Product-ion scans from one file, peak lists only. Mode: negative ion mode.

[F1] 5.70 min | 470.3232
strong (>30%): 327.204 328.207 470.326
medium (5-30%): 130.087 341.219 342.224

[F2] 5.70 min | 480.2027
strong (>30%): 480.203

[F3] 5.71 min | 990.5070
strong (>30%): 594.388
medium (5-30%): 341.220

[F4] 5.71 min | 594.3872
strong (>30%): 594.387

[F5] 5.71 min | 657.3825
strong (>30%): 61.988
medium (5-30%): 657.384
weak (<5%): 341.219 594.388

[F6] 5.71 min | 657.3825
strong (>30%): 61.988
medium (5-30%): 657.383
weak (<5%): 341.219 469.339 594.387

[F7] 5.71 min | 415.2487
strong (>30%): 415.249

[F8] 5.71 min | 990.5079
strong (>30%): 594.388
medium (5-30%): 341.220 990.511

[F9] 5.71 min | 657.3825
strong (>30%): 61.988
weak (<5%): 594.387

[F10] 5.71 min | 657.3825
strong (>30%): 61.988
weak (<5%): 341.220 594.388

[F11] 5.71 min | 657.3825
strong (>30%): 61.988
weak (<5%): 594.390

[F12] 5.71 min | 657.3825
strong (>30%): 61.988
weak (<5%): 594.387

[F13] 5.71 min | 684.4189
strong (>30%): 684.419

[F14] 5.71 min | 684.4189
strong (>30%): 594.388
medium (5-30%): 469.340

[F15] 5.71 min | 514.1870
strong (>30%): 514.187

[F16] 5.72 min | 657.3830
strong (>30%): 61.988
medium (5-30%): 657.384
weak (<5%): 594.387

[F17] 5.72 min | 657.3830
strong (>30%): 61.988
medium (5-30%): 657.383
weak (<5%): 341.220 469.338 594.388

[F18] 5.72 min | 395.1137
strong (>30%): 395.113

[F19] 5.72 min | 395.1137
strong (>30%): 327.051 395.108
medium (5-30%): 255.067 283.062 299.056

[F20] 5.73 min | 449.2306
strong (>30%): 449.231

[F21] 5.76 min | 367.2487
strong (>30%): 167.108 323.259 367.250

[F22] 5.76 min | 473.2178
strong (>30%): 59.013 87.009 431.208 473.223

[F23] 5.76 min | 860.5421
strong (>30%): 860.542

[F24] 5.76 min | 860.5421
strong (>30%): 96.960 265.148

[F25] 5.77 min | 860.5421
strong (>30%): 96.960 265.148
weak (<5%): 79.957

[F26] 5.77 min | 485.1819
strong (>30%): 485.182

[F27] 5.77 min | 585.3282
strong (>30%): 585.328
medium (5-30%): 427.213

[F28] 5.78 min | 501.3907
strong (>30%): 265.148 501.391
medium (5-30%): 112.986 174.956 266.151 292.192 309.207 359.280 375.254 383.176 385.173 425.197 427.248 435.275 441.192 455.171 457.187 473.218 484.339 491.266 492.270 496.339

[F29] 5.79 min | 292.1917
strong (>30%): 292.192

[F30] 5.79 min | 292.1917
strong (>30%): 74.025 292.192
